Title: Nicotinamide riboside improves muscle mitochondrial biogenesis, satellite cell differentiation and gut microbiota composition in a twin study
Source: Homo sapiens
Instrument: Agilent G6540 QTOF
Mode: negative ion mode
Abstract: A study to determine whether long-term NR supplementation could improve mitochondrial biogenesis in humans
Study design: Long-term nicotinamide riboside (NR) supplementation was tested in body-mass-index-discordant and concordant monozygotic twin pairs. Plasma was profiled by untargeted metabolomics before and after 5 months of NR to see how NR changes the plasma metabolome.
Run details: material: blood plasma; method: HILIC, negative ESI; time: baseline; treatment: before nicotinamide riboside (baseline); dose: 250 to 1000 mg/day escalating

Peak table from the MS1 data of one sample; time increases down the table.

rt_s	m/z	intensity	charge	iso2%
246	402.994	1.1e3	-	-
246	446.995	1.0e3	-	-
246	551.000	8.7e2	-	-
246	553.005	8.6e2	-	-
246	588.997	8.0e2	-	-
246	585.000	9.9e2	-	-
247	593.008	1.2e3	-	-
247	546.996	1.1e3	-	-
247	847.006	9.0e2	-	-
248	631.004	1.1e3	-	-
248	687.000	1.1e3	-	-
248	418.991	1.1e3	-	-
248	615.000	1.0e3	-	-
248	562.993	9.9e2	-	-
248	508.998	9.8e2	-	-
248	256.988	9.8e2	-	-
248	486.998	9.5e2	-	-
248	370.997	9.2e2	-	-
248	540.998	8.8e2	-	-
248	392.985	8.5e2	-	-
248	751.004	8.4e2	-	-
248	677.004	8.2e2	-	-
248	747.000	8.1e2	-	-
248	388.992	1.2e3	-	-
248	657.003	1.1e3	-	-
248	520.999	9.4e2	-	-
248	609.001	9.2e2	-	-
248	504.998	9.0e2	-	-
248	288.996	8.9e2	-	-
248	250.995	8.8e2	-	-
248	318.993	8.6e2	-	-
248	708.996	8.4e2	-	-
248	639.000	8.3e2	-	-
248	715.008	8.0e2	-	-
249	230.987	1.2e3	-	-
249	450.996	1.2e3	-	-
249	452.999	1.2e3	-	-
249	336.989	1.1e3	-	-
249	632.999	1.0e3	-	-
249	411.001	9.5e2	-	-
249	597.003	9.2e2	-	-
249	727.008	8.6e2	-	-
249	643.002	8.4e2	-	-
249	616.991	8.3e2	-	-
249	454.999	1.2e3	-	-
249	572.998	1.2e3	-	-
249	494.989	1.1e3	-	-
249	538.997	1.1e3	-	-
249	648.998	1.0e3	-	-
249	464.997	9.8e2	-	-
249	825.009	9.6e2	-	-
249	442.995	9.6e2	-	-
249	362.993	9.3e2	-	-
249	811.007	9.3e2	-	-
249	399.000	9.2e2	-	-
249	705.001	9.1e2	-	-
249	753.003	9.0e2	-	-
249	669.000	9.0e2	-	-
249	805.011	8.8e2	-	-
249	460.999	8.8e2	-	-
249	506.994	8.7e2	-	-
249	769.006	8.6e2	-	-
249	678.999	8.6e2	-	-
249	424.995	8.5e2	-	-
249	789.005	8.4e2	-	-
249	606.997	8.2e2	-	-
249	801.005	8.1e2	-	-
250	468.993	1.2e3	-	-
250	499.001	1.1e3	-	-
250	737.006	1.1e3	-	-
250	690.996	1.1e3	-	-
250	368.989	9.8e2	-	-
250	877.013	9.3e2	-	-
250	510.998	9.0e2	-	-
250	671.005	8.9e2	-	-
250	370.992	8.9e2	-	-
250	899.004	8.1e2	-	-
250	576.996	8.1e2	-	-
250	757.006	8.0e2	-	-
251	312.993	1.1e3	-	-
251	696.992	1.1e3	-	-
251	567.001	1.0e3	-	-
251	463.005	9.8e2	-	-
251	651.005	9.6e2	-	-
251	428.998	9.5e2	-	-
251	865.007	8.8e2	-	-
251	793.012	8.4e2	-	-
251	592.996	8.3e2	-	-
251	935.004	8.2e2	-	-
251	728.995	8.0e2	-	-
251	396.994	1.1e3	-	-
251	346.995	1.1e3	-	-
251	627.008	1.1e3	-	-
251	653.000	8.9e2	-	-
251	462.999	8.8e2	-	-
252	376.991	1.2e3	-	-
252	480.996	1.1e3	-	-
252	534.996	1.1e3	-	-
252	619.001	1.1e3	-	-
252	352.992	1.1e3	-	-
252	563.000	1.0e3	-	-
252	703.002	1.0e3	-	-
252	426.987	9.8e2	-	-
252	496.995	9.7e2	-	-
252	681.005	9.6e2	-	-
252	392.991	9.3e2	-	-
252	622.999	9.0e2	-	-
252	661.002	8.9e2	-	-
252	773.004	8.9e2	-	-
252	531.005	8.4e2	-	-
252	603.001	1.2e3	-	-
252	404.995	1.1e3	-	-
252	436.999	9.4e2	-	-
252	348.993	9.2e2	-	-
252	721.011	8.9e2	-	-
252	412.997	8.2e2	-	-
253	334.994	1.1e3	-	-
253	368.995	1.1e3	-	-
253	418.998	1.1e3	-	-
253	645.003	1.1e3	-	-
253	284.997	1.1e3	-	-
253	280.987	1.1e3	-	-
253	364.997	1.0e3	-	-
253	414.995	1.0e3	-	-
253	625.003	1.0e3	-	-
253	366.996	9.8e2	-	-
253	699.003	9.5e2	-	-
253	386.998	8.9e2	-	-
253	851.007	8.4e2	-	-
253	291.006	8.3e2	-	-
253	399.000	8.1e2	-	-
254	408.994	1.2e3	-	-
254	382.994	9.7e2	-	-
254	644.992	9.5e2	-	-
254	777.010	9.3e2	-	-
254	298.997	8.5e2	-	-
254	587.004	1.2e3	1	94
254	338.997	1.2e3	-	-
254	406.993	1.1e3	-	-
254	601.002	1.1e3	-	-
254	384.992	1.1e3	-	-
254	590.995	9.7e2	-	-
254	542.999	9.7e2	-	-
254	596.996	9.4e2	-	-
254	637.005	9.3e2	-	-
254	320.995	8.5e2	-	-
254	628.998	8.1e2	-	-
254	876.998	7.9e2	-	-
255	192.990	9.9e2	-	-
255	318.991	9.5e2	-	-
255	839.003	9.0e2	-	-
255	446.999	8.8e2	-	-
255	330.985	8.0e2	-	-
255	400.991	1.2e3	-	-
255	444.995	1.1e3	-	-
255	513.001	8.5e2	-	-
255	714.999	8.1e2	-	-
255	118.993	7.9e2	-	-
255	278.999	7.9e2	-	-
256	368.989	1.0e3	-	-
256	306.995	9.4e2	-	-
256	540.989	9.2e2	-	-
256	663.005	8.4e2	-	-
256	655.002	8.3e2	-	-
257	502.991	1.1e3	-	-
257	570.997	1.0e3	-	-
257	611.002	8.9e2	-	-
257	442.999	8.0e2	-	-
257	813.004	7.9e2	-	-
257	452.991	9.1e2	-	-
257	236.980	8.7e2	-	-
258	498.992	9.8e2	-	-
258	532.993	9.5e2	-	-
258	334.996	9.3e2	-	-
258	558.999	8.6e2	-	-
258	545.003	8.6e2	-	-
258	827.011	8.2e2	-	-
258	579.005	8.0e2	-	-
259	426.989	1.1e3	-	-
259	503.001	1.0e3	-	-
259	641.005	9.8e2	-	-
259	592.999	9.0e2	-	-
259	529.006	8.4e2	-	-
259	344.985	1.1e3	-	-
259	402.994	9.9e2	-	-
259	552.997	9.8e2	-	-
259	799.002	8.0e2	-	-
260	433.000	1.1e3	-	-
260	751.007	1.1e3	1	-
260	472.998	1.1e3	-	-
260	595.001	8.8e2	-	-
260	765.005	8.1e2	-	-
260	316.988	1.2e3	-	-
260	470.995	1.1e3	-	-
261	318.987	1.3e3	-	-
261	482.993	1.1e3	-	-
261	694.997	9.5e2	-	-
261	321.000	8.7e2	-	-
261	747.005	8.4e2	-	-
261	731.008	8.1e2	-	-
261	614.995	7.9e2	-	-
262	709.003	8.5e2	-	-
262	256.985	8.4e2	-	-
262	418.992	9.9e2	-	-
262	548.994	8.6e2	-	-
262	288.992	8.6e2	-	-
262	674.998	8.3e2	-	-
262	893.009	8.1e2	-	-
263	531.001	9.5e2	-	-
263	603.004	8.1e2	-	-
263	515.006	8.7e2	-	-
263	284.999	8.2e2	-	-
263	586.995	8.1e2	-	-
264	368.994	1.2e3	-	-
264	400.995	1.1e3	-	-
264	350.988	1.1e3	-	-
264	292.987	1.1e3	-	-
264	494.992	1.0e3	-	-
264	456.998	1.0e3	-	-
264	500.999	1.0e3	-	-
264	372.998	1.0e3	-	-
264	677.003	1.0e3	-	-
264	468.996	1.0e3	-	-
264	528.995	9.2e2	-	-
264	396.997	8.7e2	-	-
264	424.991	8.6e2	-	-
264	823.003	8.3e2	-	-
264	627.002	8.3e2	-	-
264	598.998	8.1e2	-	-
265	324.993	1.2e3	-	-
265	566.999	1.1e3	-	-
265	259.000	1.0e3	-	-
265	432.995	1.0e3	-	-
265	622.998	9.9e2	-	-
265	512.996	9.4e2	-	-
265	763.009	8.7e2	-	-
265	759.001	8.4e2	-	-
265	492.998	8.4e2	-	-
265	887.010	8.1e2	-	-
265	628.999	9.3e2	-	-
265	412.993	9.1e2	-	-
265	430.994	8.8e2	-	-
265	396.990	8.6e2	-	-
265	532.990	8.6e2	-	-
265	797.002	8.5e2	-	-
265	863.003	8.5e2	-	-
265	679.003	8.4e2	-	-
265	636.998	8.1e2	-	-
265	505.006	7.9e2	-	-
266	314.992	1.1e3	-	-
266	605.000	1.1e3	-	-
266	630.999	1.0e3	-	-
266	617.002	9.3e2	-	-
266	462.997	9.2e2	-	-
266	521.001	9.1e2	-	-
266	569.004	8.3e2	-	-
266	749.008	8.1e2	-	-
266	659.007	7.9e2	-	-
266	274.994	1.0e3	-	-
266	420.996	9.8e2	-	-
266	342.993	9.8e2	-	-
266	544.996	9.7e2	-	-
266	497.004	9.6e2	-	-
266	576.996	8.9e2	-	-
266	634.996	8.6e2	-	-
266	857.001	8.5e2	-	-
266	256.988	8.2e2	-	-
266	752.998	8.1e2	-	-
267	318.989	1.3e3	-	-
267	350.993	1.2e3	-	-
267	230.987	9.3e2	-	-
268	574.999	1.1e3	-	-
268	300.996	1.0e3	-	-
268	308.996	9.2e2	-	-
268	252.993	9.0e2	-	-
268	580.998	8.0e2	-	-
268	440.998	1.2e3	-	-
268	562.996	1.0e3	-	-
268	302.993	9.9e2	-	-
268	332.999	9.0e2	-	-
268	526.995	8.7e2	-	-
268	661.003	8.2e2	-	-
269	416.996	1.2e3	-	-
269	639.002	1.1e3	-	-
269	594.996	9.7e2	-	-
269	588.991	9.3e2	-	-
269	837.006	9.2e2	-	-
269	633.000	9.0e2	-	-
269	336.992	8.7e2	-	-
269	330.997	8.2e2	-	-
269	640.997	8.1e2	-	-
270	517.004	1.0e3	-	-
270	476.997	8.6e2	-	-
270	508.997	8.1e2	-	-
270	228.991	1.1e3	-	-
270	366.987	8.8e2	-	-
270	476.992	8.8e2	-	-
270	654.993	8.4e2	-	-
270	609.000	8.4e2	-	-
270	615.001	8.0e2	-	-
271	388.995	1.0e3	-	-
271	556.998	9.6e2	-	-
271	712.998	8.9e2	-	-
271	600.995	8.7e2	-	-
271	586.999	8.6e2	-	-
271	546.998	8.2e2	-	-
271	394.984	1.3e3	-	-
271	384.995	1.0e3	-	-
271	488.994	9.1e2	-	-
271	478.994	8.2e2	-	-
271	402.999	8.2e2	-	-
271	673.003	7.9e2	-	-
272	470.998	1.0e3	-	-
272	474.995	9.7e2	-	-
272	520.998	9.2e2	-	-
272	731.004	9.1e2	-	-
273	480.994	1.1e3	-	-
273	535.001	9.6e2	-	-
273	486.991	9.0e2	-	-
273	418.993	9.0e2	-	-
273	326.990	1.2e3	-	-
273	485.000	9.3e2	-	-
274	852.999	8.0e2	-	-
277	1404.747	9.0e2	-	-
279	113.989	1.2e3	-	-
279	1540.718	8.3e2	-	-
280	1098.803	9.2e2	-	-
280	1234.780	8.3e2	-	-
281	1268.769	1.0e3	1	-
282	894.841	1.2e3	-	-
282	826.854	1.0e3	-	-
282	962.827	1.0e3	-	-
282	1030.814	1.0e3	-	-
282	244.987	8.7e2	-	-
283	316.989	8.3e2	-	-
283	280.982	7.9e2	-	-
284	376.993	8.1e2	-	-
284	378.998	8.6e2	-	-
284	410.991	8.2e2	-	-
285	589.905	8.9e2	-	-
285	438.995	9.3e2	-	-
285	382.994	9.3e2	-	-
285	448.995	8.0e2	-	-
286	423.002	9.5e2	-	-
286	394.993	8.7e2	-	-
287	475.001	1.0e3	-	-
287	396.993	9.5e2	-	-
287	426.989	9.4e2	-	-
287	318.984	9.3e2	-	-
287	490.997	9.0e2	-	-
287	262.994	7.9e2	-	-
288	300.991	1.1e3	-	-
288	336.996	8.9e2	-	-
288	599.002	8.9e2	-	-
288	585.000	8.8e2	-	-
288	350.990	1.1e3	-	-
288	294.988	1.1e3	-	-
288	308.996	7.9e2	-	-
289	320.998	8.9e2	-	-
289	338.994	8.8e2	-	-
289	464.999	8.3e2	-	-
290	408.994	1.1e3	-	-
290	578.868	8.5e2	-	-
292	356.999	9.9e2	-	-
292	487.002	9.1e2	-	-
292	546.995	8.6e2	-	-
292	636.996	8.4e2	-	-
292	394.986	8.2e2	-	-
292	296.998	7.9e2	-	-
292	719.011	9.0e2	-	-
292	500.999	8.6e2	-	-
292	354.986	8.5e2	-	-
292	134.865	8.3e2	-	-
293	318.990	1.1e3	-	-
293	1033.994	8.5e2	-	-
293	588.999	8.1e2	-	-
293	450.994	7.9e2	-	-
293	362.991	8.6e2	-	-
293	368.987	8.2e2	-	-
294	342.984	7.9e2	-	-
295	500.993	9.3e2	-	-
295	341.002	8.5e2	-	-
295	498.998	8.4e2	-	-
295	476.993	8.2e2	-	-
295	746.997	8.0e2	-	-
295	605.002	9.0e2	-	-
295	512.992	8.3e2	-	-
296	704.991	9.1e2	-	-
296	235.006	1.1e3	-	-
296	452.998	1.0e3	-	-
296	256.991	1.0e3	-	-
296	582.994	9.9e2	-	-
296	436.984	9.4e2	-	-
296	312.990	8.5e2	-	-
296	338.999	8.4e2	-	-
296	795.000	8.2e2	-	-
297	655.008	1.1e3	-	-
297	515.000	9.2e2	-	-
297	366.994	8.2e2	-	-
297	631.001	8.1e2	-	-
